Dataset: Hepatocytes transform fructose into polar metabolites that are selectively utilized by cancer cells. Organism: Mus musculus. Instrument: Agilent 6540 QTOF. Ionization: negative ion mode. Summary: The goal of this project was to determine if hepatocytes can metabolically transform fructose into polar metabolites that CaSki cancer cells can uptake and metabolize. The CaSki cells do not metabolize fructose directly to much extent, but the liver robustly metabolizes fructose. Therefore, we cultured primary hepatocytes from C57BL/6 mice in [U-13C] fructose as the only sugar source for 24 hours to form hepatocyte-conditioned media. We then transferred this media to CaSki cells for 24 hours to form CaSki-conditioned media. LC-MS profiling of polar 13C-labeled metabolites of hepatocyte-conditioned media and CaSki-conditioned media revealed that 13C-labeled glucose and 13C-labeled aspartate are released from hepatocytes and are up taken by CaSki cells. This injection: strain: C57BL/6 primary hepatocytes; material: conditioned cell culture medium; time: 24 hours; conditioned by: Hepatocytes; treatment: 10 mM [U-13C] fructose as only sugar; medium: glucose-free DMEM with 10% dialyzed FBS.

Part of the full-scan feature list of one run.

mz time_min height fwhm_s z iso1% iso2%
339.204 3.98 9.2e2 25 - - -
170.084 4.00 1.8e3 23 - - -
294.184 4.00 1.0e3 30 - - -
981.869 4.00 1.0e3 18 1 89 -
340.907 4.00 6.1e2 13 - - -
231.044 4.01 9.8e2 12 - - -
307.121 4.01 9.0e2 15 - - -
203.871 4.01 8.9e2 15 - - -
438.969 4.01 8.9e2 27 - - -
132.871 4.01 6.6e2 15 - - -
844.952 4.01 6.6e2 51 - - -
196.870 4.01 6.1e2 8 - - -
685.209 4.03 2.0e3 20 1 44 -
683.618 4.03 1.3e3 17 1 53 -
135.950 4.03 1.2e3 40 - - -
188.980 4.03 1.1e3 23 - - -
307.116 4.03 9.5e2 9 - - -
298.866 4.03 8.9e2 11 - - -
261.181 4.03 8.4e2 10 - - -
74.968 4.03 7.0e2 23 - - -
762.604 4.03 6.4e2 18 - - -
158.997 4.03 6.3e2 6 - - -
644.961 4.03 6.1e2 7 - - -
594.971 4.05 1.0e3 70 - - -
134.868 4.05 8.0e2 21 - - -
178.847 4.05 7.7e2 9 - - -
388.977 4.05 7.4e2 13 - - -
252.058 4.05 6.9e2 7 - - -
161.953 4.06 1.6e3 101 - - -
544.972 4.06 1.1e3 145 - - -
176.847 4.06 8.2e2 22 - - -
253.072 4.06 6.1e2 10 - - -
254.072 4.06 5.9e2 7 - - -
217.099 4.08 1.8e3 19 - - -
311.171 4.08 1.2e3 51 - - -
282.102 4.08 9.8e2 11 - - -
255.078 4.08 9.7e2 6 - - -
178.844 4.08 9.2e2 10 - - -
220.104 4.08 8.9e2 18 - - -
488.964 4.08 7.2e2 22 - - -
388.972 4.10 9.2e2 22 - - -
121.033 4.10 8.5e2 28 - - -
701.621 4.10 6.3e2 23 - - -
200.943 4.11 1.9e3 7 - - -
348.190 4.11 1.3e3 9 - - -
325.189 4.11 1.3e3 49 - - -
215.082 4.11 1.2e3 13 - - -
324.985 4.11 1.0e3 7 - - -
338.976 4.11 8.9e2 11 - - -
281.251 4.11 8.4e2 9 - - -
218.100 4.13 1.3e3 13 - - -
345.178 4.13 1.0e3 14 - - -
349.197 4.13 9.1e2 9 - - -
212.838 4.13 8.4e2 43 - - -
227.993 4.13 7.6e2 8 - - -
328.910 4.13 7.1e2 6 - - -
171.139 4.13 6.8e2 16 - - -
310.153 4.13 6.2e2 6 - - -
196.873 4.13 6.1e2 7 - - -
350.197 4.15 1.4e3 9 - - -
339.208 4.16 1.0e3 6 - - -
115.004 4.16 8.4e2 26 - - -
382.822 4.16 8.2e2 28 - - -
276.857 4.16 8.0e2 17 - - -
107.935 4.16 7.4e2 24 - - -
227.999 4.16 7.3e2 12 - - -
153.032 4.16 6.8e2 13 - - -
266.017 4.16 6.8e2 10 - - -
197.045 4.16 6.6e2 13 - - -
488.972 4.16 6.4e2 15 - - -
238.980 4.18 1.3e3 14 - - -
311.174 4.18 1.1e3 18 - - -
227.203 4.18 1.0e3 33 - - -
111.004 4.18 6.7e2 23 - - -
139.011 4.18 6.0e2 7 - - -
207.080 4.18 6.0e2 11 - - -
260.900 4.20 2.1e3 79 - - -
169.101 4.20 1.1e3 21 - - -
326.855 4.20 1.0e3 48 - - -
944.951 4.20 9.9e2 24 - - -
241.221 4.20 8.1e2 55 - - -
238.113 4.20 7.7e2 34 - - -
239.143 4.21 6.9e2 6 - - -
183.936 4.21 6.1e2 10 - - -
169.098 4.23 9.6e2 8 - - -
398.798 4.23 9.0e2 46 - - -
338.912 4.25 1.2e3 49 - - -
60.013 4.25 6.4e2 28 - - -
428.838 4.26 1.1e3 7 - - -
280.989 4.26 9.6e2 35 - - -
338.065 4.26 8.5e2 6 - - -
119.032 4.26 6.0e2 14 - - -
222.793 4.26 6.0e2 7 - - -
338.971 4.30 7.1e2 13 - - -
414.769 4.30 6.2e2 32 - - -
212.915 4.30 6.2e2 18 - - -
178.075 4.31 2.0e3 16 - - -
644.970 4.31 8.3e2 26 - - -
340.907 4.31 7.5e2 14 - - -
115.078 4.31 6.4e2 22 - - -
200.036 4.31 6.2e2 14 - - -
266.013 4.31 6.1e2 5 - - -
98.025 4.31 5.9e2 22 - - -
244.929 4.33 1.0e3 25 - - -
167.061 4.33 7.0e2 18 - - -
461.903 4.33 6.9e2 11 - - -
116.074 4.35 8.0e2 13 - - -
222.892 4.35 7.7e2 11 - - -
205.870 4.35 6.6e2 4 - - -
381.210 4.36 1.2e3 37 - - -
982.001 4.36 9.6e2 25 - - -
328.910 4.36 7.2e2 21 - - -
448.789 4.36 6.7e2 13 - - -
428.841 4.38 8.1e2 55 - - -
284.271 4.40 2.1e3 101 - - -
150.098 4.40 1.2e3 12 - - -
188.983 4.40 1.1e3 57 - - -
488.964 4.40 8.2e2 10 - - -
118.006 4.40 6.3e2 20 - - -
311.172 4.41 9.0e2 20 - - -
238.929 4.41 8.7e2 7 - - -
593.956 4.41 7.1e2 16 - - -
336.825 4.41 6.6e2 7 - - -
165.025 4.41 6.2e2 9 - - -
238.984 4.43 1.4e3 8 - - -
944.948 4.43 9.8e2 33 - - -
101.988 4.43 8.5e2 32 - - -
894.960 4.43 6.7e2 10 - - -
184.064 4.43 6.3e2 15 - - -
259.131 4.45 1.0e3 20 - - -
71.015 4.45 6.4e2 48 - - -
143.112 4.45 6.0e2 25 - - -
156.009 4.45 5.8e2 11 - - -
320.848 4.46 1.5e3 60 - - -
253.220 4.46 7.6e2 42 - - -
121.034 4.46 6.8e2 5 - - -
340.914 4.46 5.9e2 11 - - -
129.037 4.48 1.3e3 7 - - -
744.964 4.48 6.9e2 24 - - -
203.873 4.48 6.6e2 12 - - -
74.968 4.48 6.3e2 24 - - -
230.988 4.50 1.2e3 7 - - -
115.003 4.50 7.7e2 10 - - -
307.112 4.50 5.7e2 12 - - -
142.919 4.51 2.1e3 25 - - -
169.853 4.51 1.8e3 22 - - -
237.128 4.51 1.8e3 58 - - -
117.962 4.51 1.6e3 85 - - -
325.191 4.51 1.3e3 28 - - -
186.057 4.51 1.2e3 26 - - -
214.074 4.51 1.2e3 32 - - -
438.972 4.51 7.6e2 46 - - -
392.823 4.51 7.0e2 21 - - -
218.981 4.51 6.8e2 10 - - -
283.167 4.53 2.1e3 19 - - -
78.920 4.53 1.8e3 24 - - -
152.998 4.53 1.3e3 17 - - -
280.990 4.53 8.1e2 13 - - -
115.077 4.53 7.2e2 8 - - -
694.965 4.53 6.8e2 48 - - -
259.134 4.55 9.9e2 18 - - -
105.939 4.55 9.4e2 17 - - -
982.010 4.55 8.0e2 7 - - -
762.612 4.55 7.0e2 30 - - -
122.000 4.55 6.7e2 34 - - -
982.868 4.55 5.7e2 19 - - -
78.919 4.56 2.0e3 12 - - -
133.011 4.56 6.4e2 17 - - -
191.008 4.56 6.2e2 12 - - -
844.955 4.56 6.0e2 46 - - -
80.917 4.58 2.0e3 25 - - -
167.854 4.58 1.4e3 23 - - -
101.993 4.58 8.5e2 9 - - -
165.036 4.58 6.9e2 10 - - -
135.951 4.60 1.2e3 25 - - -
227.205 4.60 1.0e3 12 - - -
281.252 4.60 8.1e2 6 - - -
299.265 4.60 6.1e2 9 - - -
179.060 4.60 5.8e2 8 - - -
230.991 4.61 1.4e3 54 - - -
266.743 4.61 9.0e2 22 - - -
338.976 4.61 7.8e2 16 - - -
238.114 4.61 7.5e2 30 - - -
222.893 4.61 7.3e2 27 - - -
171.137 4.61 6.7e2 14 - - -
340.902 4.61 6.7e2 9 - - -
125.068 4.61 5.9e2 11 - - -
268.744 4.63 9.3e2 31 - - -
266.746 4.63 9.1e2 19 - - -
121.034 4.63 7.7e2 16 - - -
143.108 4.63 7.6e2 13 - - -
171.851 4.63 6.3e2 27 - - -
169.098 4.65 1.2e3 34 - - -
982.004 4.65 9.2e2 37 - - -
238.930 4.65 9.1e2 21 - - -
398.797 4.65 9.1e2 22 - - -
304.873 4.65 8.3e2 38 - - -
158.991 4.65 6.6e2 9 - - -
133.018 4.65 6.2e2 10 - - -
178.821 4.65 5.7e2 9 - - -
200.907 4.66 1.4e3 10 - - -
184.970 4.66 9.2e2 16 - - -
298.866 4.66 9.1e2 44 - - -
171.000 4.66 7.4e2 28 - - -
105.936 4.68 1.0e3 14 - - -
488.969 4.68 7.9e2 22 - - -
215.063 4.68 7.5e2 11 - - -
115.007 4.68 7.4e2 9 - - -
152.005 4.68 7.1e2 9 - - -
237.126 4.70 1.2e3 9 - - -
137.942 4.70 8.0e2 23 - - -
175.072 4.70 7.0e2 11 - - -
170.996 4.70 5.7e2 6 - - -
140.983 4.71 1.3e3 111 - - -
170.085 4.71 9.6e2 6 - - -
426.839 4.71 8.6e2 17 - - -
382.823 4.71 8.0e2 17 - - -
203.868 4.71 7.1e2 9 - - -
205.869 4.71 6.8e2 18 - - -
282.889 4.71 5.8e2 7 - - -
188.939 4.73 6.4e2 9 - - -
91.024 4.75 1.1e3 59 - - -
276.860 4.75 1.0e3 24 - - -
153.001 4.75 9.6e2 9 - - -
324.981 4.76 1.5e3 69 - - -
494.975 4.76 1.4e3 115 - - -
311.171 4.76 1.1e3 31 - - -
480.740 4.76 8.3e2 39 - - -
894.946 4.76 7.4e2 30 - - -
98.026 4.76 5.9e2 14 - - -
123.993 4.76 5.8e2 10 - - -
71.014 4.78 6.6e2 42 - - -
144.030 4.78 6.1e2 7 - - -
358.805 4.80 1.2e3 46 - - -
155.083 4.80 1.2e3 18 - - -
164.079 4.80 1.1e3 8 - - -
95.063 4.80 7.9e2 13 - - -
644.964 4.80 7.9e2 27 - - -
226.082 4.80 7.8e2 8 - - -
239.139 4.80 7.7e2 19 - - -
266.013 4.80 6.6e2 17 - - -
414.773 4.80 6.1e2 6 - - -
236.865 4.81 1.8e3 64 - - -
342.830 4.83 1.4e3 61 - - -
494.980 4.83 1.1e3 14 - - -
227.206 4.83 9.8e2 4 - - -
171.140 4.83 8.4e2 7 - - -
129.039 4.83 7.9e2 11 - - -
437.805 4.83 7.4e2 10 - - -
224.790 4.83 6.2e2 13 - - -
117.050 4.85 2.0e3 25 - - -
336.822 4.85 9.5e2 25 - - -
222.796 4.85 6.1e2 11 - - -
240.997 4.85 5.9e2 9 - - -
121.030 4.86 1.1e3 17 - - -
280.988 4.86 9.6e2 18 - - -
92.034 4.86 7.9e2 21 - - -
115.005 4.86 7.7e2 17 - - -
143.109 4.86 6.8e2 6 - - -
416.765 4.86 5.9e2 12 - - -
212.839 4.88 1.2e3 27 - - -
325.185 4.88 9.6e2 6 - - -
167.062 4.88 9.0e2 15 - - -
139.008 4.88 6.0e2 16 - - -
388.969 4.88 5.8e2 9 - - -
58.030 4.91 9.7e2 73 - - -
241.221 4.91 9.2e2 53 - - -
187.102 4.91 8.8e2 8 - - -
994.953 4.91 7.6e2 11 - - -
320.846 4.93 8.8e2 8 - - -
216.833 4.93 7.8e2 16 - - -
95.059 4.93 7.8e2 18 - - -
95.982 4.95 1.6e3 204 - - -
215.035 4.95 1.0e3 7 - - -
143.110 4.95 6.6e2 17 - - -
176.844 4.95 6.3e2 17 - - -
236.867 4.96 1.1e3 10 - - -
594.963 4.96 8.3e2 13 - - -
339.208 4.96 6.0e2 9 - - -
119.034 4.96 6.0e2 19 - - -
294.826 4.96 5.9e2 8 - - -
212.873 4.98 9.7e2 15 - - -
342.104 4.98 7.9e2 21 - - -
149.048 4.98 7.1e2 12 - - -
157.127 4.98 6.5e2 9 - - -
216.916 4.98 5.7e2 10 - - -
149.005 5.00 8.9e2 71 - - -
223.802 5.00 8.3e2 15 - - -
187.098 5.00 7.8e2 16 - - -
118.003 5.01 7.9e2 12 - - -
282.985 5.01 6.4e2 29 - - -
171.138 5.03 6.7e2 11 - - -
248.076 5.03 6.5e2 13 - - -
350.869 5.05 1.3e3 22 - - -
127.900 5.05 8.7e2 24 - - -
257.940 5.05 7.5e2 9 - - -
227.205 5.06 1.0e3 29 - - -
280.986 5.06 8.5e2 8 - - -
259.138 5.06 7.9e2 12 - - -
203.204 5.10 1.0e3 7 - - -
944.944 5.10 6.2e2 9 - - -
156.910 5.11 1.5e3 28 - - -
994.939 5.11 7.2e2 14 - - -
119.955 5.11 6.1e2 13 - - -
158.909 5.13 8.7e2 10 - - -
235.955 5.13 6.1e2 12 - - -
444.977 5.15 1.6e3 40 - - -
225.067 5.15 9.9e2 19 - - -
352.948 5.15 6.9e2 21 - - -
238.981 5.16 1.7e3 19 - - -
490.971 5.16 9.2e2 60 - - -
281.250 5.16 7.7e2 9 - - -
290.996 5.16 7.2e2 8 - - -
171.835 5.18 1.7e3 17 - - -
172.885 5.18 1.2e3 33 - - -
191.019 5.18 9.2e2 11 - - -
176.849 5.18 7.7e2 9 - - -
167.067 5.18 7.4e2 13 - - -
162.083 5.18 7.2e2 7 - - -
253.219 5.18 6.8e2 36 - - -
246.818 5.18 6.1e2 9 - - -
277.020 5.20 1.8e3 11 - - -
135.947 5.20 1.3e3 55 - - -
188.986 5.20 1.3e3 35 - - -
438.969 5.20 8.0e2 34 - - -
92.036 5.20 8.0e2 19 - - -
91.022 5.21 1.4e3 52 - - -
175.073 5.21 1.2e3 14 - - -
594.970 5.21 9.8e2 55 - - -
418.189 5.21 8.0e2 10 - - -
238.115 5.21 7.4e2 11 - - -
224.822 5.21 6.5e2 17 - - -
228.860 5.21 6.2e2 28 - - -
185.081 5.23 1.6e3 30 - - -
171.069 5.23 9.8e2 11 - - -
1017.856 5.23 7.9e2 14 - - -
148.897 5.23 7.8e2 15 - - -
257.941 5.25 1.3e3 6 - - -
544.972 5.25 9.9e2 45 - - -
135.029 5.26 1.0e3 11 - - -
143.108 5.26 7.4e2 7 - - -
171.142 5.26 7.0e2 9 - - -
318.721 5.26 6.9e2 6 - - -
191.024 5.28 1.5e3 9 - - -
164.015 5.28 1.3e3 7 - - -
198.952 5.28 7.3e2 8 - - -
300.755 5.28 6.8e2 12 - - -
131.960 5.28 6.5e2 12 - - -
178.845 5.29 1.4e3 80 - - -
262.085 5.29 1.3e3 13 - - -
242.081 5.29 1.3e3 9 - - -
259.070 5.29 7.8e2 14 - - -
390.988 5.29 7.3e2 6 - - -
338.976 5.29 7.2e2 12 - - -
170.858 5.29 6.9e2 16 - - -
187.078 5.29 6.6e2 7 - - -
721.596 5.29 6.4e2 24 - - -
644.972 5.29 5.8e2 21 - - -
220.055 5.31 1.5e3 22 - - -
165.040 5.31 7.1e2 10 - - -
240.794 5.31 6.9e2 7 - - -
944.953 5.31 6.3e2 28 - - -
719.594 5.33 1.2e3 33 - - -
138.865 5.33 8.2e2 16 - - -
161.952 5.33 7.6e2 9 - - -
208.863 5.33 7.0e2 29 - - -
104.000 5.33 6.5e2 26 - - -
218.968 5.33 6.5e2 10 - - -
319.999 5.33 6.0e2 7 - - -
494.972 5.34 1.2e3 6 - - -
176.846 5.34 1.1e3 17 - - -
350.951 5.34 9.1e2 13 - - -
194.904 5.34 8.5e2 11 - - -
524.546 5.34 6.2e2 13 - - -
171.834 5.36 1.8e3 19 - - -
419.185 5.36 1.3e3 24 - - -
393.279 5.36 1.3e3 13 - - -
222.047 5.36 8.2e2 13 - - -
117.958 5.36 7.7e2 8 - - -
164.869 5.36 7.1e2 17 - - -
157.124 5.36 6.1e2 20 - - -
239.983 5.36 6.1e2 9 - - -
894.948 5.36 5.7e2 10 - - -
151.000 5.38 2.0e3 68 - - -
237.128 5.38 1.5e3 23 - - -
238.983 5.38 1.5e3 26 - - -
242.078 5.38 1.4e3 21 - - -
299.970 5.38 1.2e3 33 - - -
138.861 5.38 9.0e2 16 - - -
275.099 5.38 6.6e2 13 - - -
226.817 5.38 5.8e2 16 - - -
289.053 5.39 1.6e3 19 - - -
273.102 5.39 1.5e3 9 - - -
237.126 5.39 1.4e3 9 - - -
332.159 5.39 1.1e3 18 - - -
316.726 5.39 9.4e2 19 - - -
258.923 5.39 9.2e2 13 - - -
970.142 5.39 6.0e2 7 - - -
195.045 5.41 2.0e3 43 - - -
162.079 5.41 1.9e3 25 - - -
